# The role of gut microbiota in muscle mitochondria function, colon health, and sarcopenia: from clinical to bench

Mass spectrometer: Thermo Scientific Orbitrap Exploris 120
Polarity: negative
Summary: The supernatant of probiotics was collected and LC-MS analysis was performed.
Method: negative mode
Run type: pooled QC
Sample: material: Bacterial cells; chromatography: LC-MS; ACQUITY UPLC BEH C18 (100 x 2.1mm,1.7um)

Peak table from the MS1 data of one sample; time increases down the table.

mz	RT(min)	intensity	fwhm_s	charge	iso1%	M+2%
678.3	3.86	2.8e5	5	-	-	-
518.2	3.86	2.8e5	9	-	-	-
278.1	3.86	2.8e5	4	-	-	-
219.1	3.86	2.7e5	3	-	-	-
311.1	3.86	2.6e5	5	-	-	-
295.1	3.86	2.0e5	3	-	-	-
714.3	3.86	1.8e5	4	-	-	-
291.1	3.86	1.8e5	6	-	-	-
338.1	3.87	2.1e6	3	-	-	-
288.1	3.87	2.0e6	5	1	15	-
393.2	3.87	1.5e6	4	1	26	-
199.1	3.87	1.1e6	3	-	-	-
415.1	3.87	1.1e6	4	1	33	-
355.1	3.87	9.4e5	3	-	-	-
418.1	3.87	8.8e5	3	-	-	-
293.1	3.87	7.0e5	5	-	-	-
429.2	3.87	6.4e5	5	-	-	-
502.2	3.87	6.3e5	3	-	-	-
375.1	3.87	4.2e5	5	-	-	-
478.2	3.87	3.1e5	5	-	-	-
465.2	3.87	2.2e5	6	-	-	-
458.2	3.87	2.0e5	6	-	-	-
535.2	3.87	1.6e5	9	-	-	-
483.3	3.89	2.2e6	4	1	27	-
229.0	3.89	1.2e6	5	-	-	-
318.1	3.89	1.2e6	5	-	-	-
443.2	3.89	1.1e6	7	-	-	-
586.2	3.89	6.2e5	3	-	-	-
200.1	3.89	5.2e5	3	-	-	-
765.3	3.89	4.3e5	3	-	-	-
792.3	3.89	3.8e5	3	-	-	-
383.7	3.89	3.8e5	5	-	-	-
584.3	3.89	2.8e5	5	-	-	-
395.7	3.89	2.6e5	3	-	-	-
601.2	3.89	1.7e5	6	-	-	-
281.1	3.89	1.3e5	8	-	-	-
217.1	3.90	2.3e6	3	-	-	-
611.2	3.90	2.2e6	3	1	27	-
265.1	3.90	1.1e6	4	-	-	-
768.3	3.90	3.8e5	3	-	-	-
513.2	3.90	2.6e5	2	-	-	-
798.4	3.90	2.5e5	7	-	-	-
701.3	3.90	2.5e5	5	-	-	-
608.2	3.90	2.3e5	6	-	-	-
761.3	3.90	2.2e5	3	-	-	-
841.4	3.90	1.5e5	5	-	-	-
675.3	3.90	1.4e5	4	-	-	-
661.3	3.90	1.3e5	5	-	-	-
637.3	3.90	1.2e5	9	-	-	-
730.3	3.90	1.1e5	5	-	-	-
231.1	3.91	2.3e6	5	-	-	-
589.2	3.91	1.4e6	3	-	-	-
384.1	3.91	1.4e6	4	-	-	-
460.2	3.91	1.4e6	3	-	-	-
71.0	3.91	1.3e6	4	-	-	-
201.1	3.91	1.2e6	5	-	-	-
420.2	3.91	8.4e5	13	-	-	-
620.2	3.91	8.3e5	3	-	-	-
290.1	3.91	7.9e5	3	-	-	-
224.1	3.91	7.6e5	3	-	-	-
559.2	3.91	7.4e5	3	-	-	-
287.1	3.91	6.9e5	4	-	-	-
838.2	3.91	5.9e5	3	1	27	-
483.1	3.91	5.9e5	5	-	-	-
279.6	3.91	5.2e5	4	-	-	-
439.1	3.91	4.7e5	7	-	-	-
566.2	3.91	4.0e5	2	-	-	-
309.0	3.91	4.0e5	3	-	-	-
570.2	3.91	3.9e5	3	-	-	-
348.1	3.91	3.7e5	3	-	-	-
865.4	3.91	3.2e5	3	-	-	-
573.2	3.91	2.2e5	5	-	-	-
763.3	3.91	1.9e5	3	-	-	-
614.3	3.91	1.7e5	3	-	-	-
639.2	3.91	1.3e5	3	-	-	-
523.3	3.92	1.8e6	3	-	-	-
663.3	3.92	1.4e6	3	1	27	19
663.8	3.92	1.1e6	3	1	30	-
457.2	3.92	8.2e5	6	-	-	-
388.1	3.92	7.9e5	3	-	-	-
255.2	3.92	6.3e5	13	-	-	-
736.3	3.92	4.2e5	3	-	-	-
735.8	3.92	3.9e5	4	-	-	-
408.2	3.92	3.5e5	7	-	-	-
329.1	3.92	3.1e5	2	-	-	-
968.0	3.92	3.1e5	5	-	-	-
655.3	3.92	2.5e5	4	-	-	-
748.3	3.92	2.2e5	3	-	-	-
795.4	3.92	2.0e5	3	-	-	-
525.3	3.92	9.4e4	5	-	-	-
646.3	3.93	1.6e6	3	1	27	22
373.2	3.93	1.1e6	9	-	-	-
452.2	3.93	9.2e5	3	-	-	-
322.6	3.93	7.7e5	3	-	-	-
627.3	3.93	5.9e5	6	-	-	-
336.0	3.93	5.4e5	3	-	-	-
145.0	3.93	4.7e5	3	-	-	-
331.2	3.93	4.6e5	9	-	-	-
452.7	3.93	4.0e5	3	-	-	-
688.2	3.93	3.7e5	3	-	-	-
